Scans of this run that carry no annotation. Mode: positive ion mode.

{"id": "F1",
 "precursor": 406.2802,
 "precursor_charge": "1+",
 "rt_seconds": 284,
 "peakList": [[343.2676, 100], [325.2982, 73], [309.3435, 53], [388.4416, 31], [304.3246, 17], [389.3113, 14], [225.2463, 13], [167.1588, 12], [123.1288, 12], [291.2306, 10], [157.1285, 9], [171.1260, 7], [185.0799, 7], [251.2922, 7]]}

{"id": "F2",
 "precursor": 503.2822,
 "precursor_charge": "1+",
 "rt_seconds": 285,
 "peakList": [[503.2826, 100], [311.1827, 52], [253.1410, 52], [195.0989, 42], [429.2453, 33], [371.2041, 23], [239.1254, 22], [181.0834, 21], [369.2248, 18], [297.1671, 17], [197.1146, 9], [137.0572, 8], [255.1201, 8], [139.0729, 8]]}

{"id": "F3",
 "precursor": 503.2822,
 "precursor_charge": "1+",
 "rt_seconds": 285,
 "peakList": [[429.3841, 100], [311.3085, 86], [253.2389, 78], [195.1732, 54], [371.3448, 44], [369.3521, 40], [239.2380, 20], [297.2529, 15], [181.1397, 14], [443.4165, 12], [365.3623, 10], [383.3463, 10], [313.2752, 9], [255.2250, 9]]}

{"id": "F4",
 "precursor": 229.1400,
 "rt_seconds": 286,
 "peakList": [[169.0784, 100], [96.1101, 67], [123.1546, 22], [187.2379, 13], [113.1335, 12], [201.2472, 10], [214.1540, 8], [101.1053, 8], [137.1005, 7], [109.1488, 4], [175.0763, 4], [194.1971, 4], [213.1094, 4], [202.0049, 3]]}

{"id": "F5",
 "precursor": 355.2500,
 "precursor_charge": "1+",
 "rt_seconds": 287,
 "peakList": [[195.0986, 100], [241.1405, 44], [165.0883, 40], [285.1669, 10], [277.1768, 7], [247.1664, 4], [309.2034, 3], [209.1142, 3], [265.1765, 2], [323.2175, 1]]}

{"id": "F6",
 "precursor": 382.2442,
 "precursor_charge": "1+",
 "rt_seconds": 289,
 "peakList": [[364.3301, 100], [365.2989, 36], [337.3514, 31], [324.3395, 14], [347.3449, 14], [350.2763, 12], [322.3652, 12], [354.3658, 12], [123.1160, 12], [325.2858, 10], [319.2884, 10], [165.2104, 9], [289.1638, 9], [308.2289, 7]]}

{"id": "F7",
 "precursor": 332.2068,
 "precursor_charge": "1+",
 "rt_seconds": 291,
 "peakList": [[269.2773, 100], [315.2657, 81], [287.2246, 45], [314.3789, 44], [297.2971, 17], [211.2197, 14], [229.2596, 11], [227.2153, 9], [251.3141, 9], [169.1609, 7], [255.2675, 5], [113.1529, 5], [123.1408, 5], [267.8564, 4]]}

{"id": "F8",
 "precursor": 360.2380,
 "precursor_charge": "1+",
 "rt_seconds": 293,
 "peakList": [[343.3811, 100], [298.3427, 94], [344.3646, 35], [297.3417, 34], [271.3145, 23], [269.2238, 22], [195.2370, 19], [329.3311, 19], [229.2778, 18], [325.3756, 18], [155.1685, 17], [326.3943, 17], [125.1287, 14], [317.2353, 11]]}

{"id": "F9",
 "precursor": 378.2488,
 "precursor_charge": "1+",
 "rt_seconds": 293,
 "peakList": [[360.3248, 100], [333.2650, 97], [315.2165, 65], [361.3235, 52], [343.2477, 41], [99.0903, 38], [185.0453, 25], [123.1282, 24], [157.1851, 22], [141.1830, 19], [125.1621, 15], [115.0579, 15], [113.0807, 15], [169.2184, 14]]}

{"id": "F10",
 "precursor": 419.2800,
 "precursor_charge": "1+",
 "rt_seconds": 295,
 "peakList": [[374.2943, 100], [401.3284, 92], [356.3470, 67], [345.2438, 65], [213.0821, 43], [255.2114, 42], [387.3878, 39], [287.2100, 33], [338.3705, 29], [385.3492, 28], [389.2891, 27], [329.3928, 25], [269.1943, 25], [271.2122, 25]]}

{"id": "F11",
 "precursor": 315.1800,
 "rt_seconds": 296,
 "peakList": [[163.0726, 100], [239.1250, 44], [177.0882, 14], [207.0986, 13], [209.1141, 9], [187.0750, 3], [285.1668, 2], [185.1278, 1], [115.0753, 1]]}

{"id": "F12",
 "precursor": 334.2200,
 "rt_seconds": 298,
 "peakList": [[317.2540, 100], [271.2349, 63], [316.2960, 61], [289.1422, 56], [299.2523, 34], [113.1370, 27], [131.1337, 19], [231.1607, 18], [157.1682, 18], [123.0405, 18], [99.0992, 17], [101.1071, 16], [171.1454, 14], [169.1571, 14]]}

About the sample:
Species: Homo sapiens
Instrument: LTQ Orbitrap Velos
Preparation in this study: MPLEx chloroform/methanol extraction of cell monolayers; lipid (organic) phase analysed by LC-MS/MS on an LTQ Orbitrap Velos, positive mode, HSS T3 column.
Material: primary human airway epithelial cells
Method: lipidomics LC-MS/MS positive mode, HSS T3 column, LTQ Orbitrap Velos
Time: 48 h
Treatment: icMERS-CoV infection
Data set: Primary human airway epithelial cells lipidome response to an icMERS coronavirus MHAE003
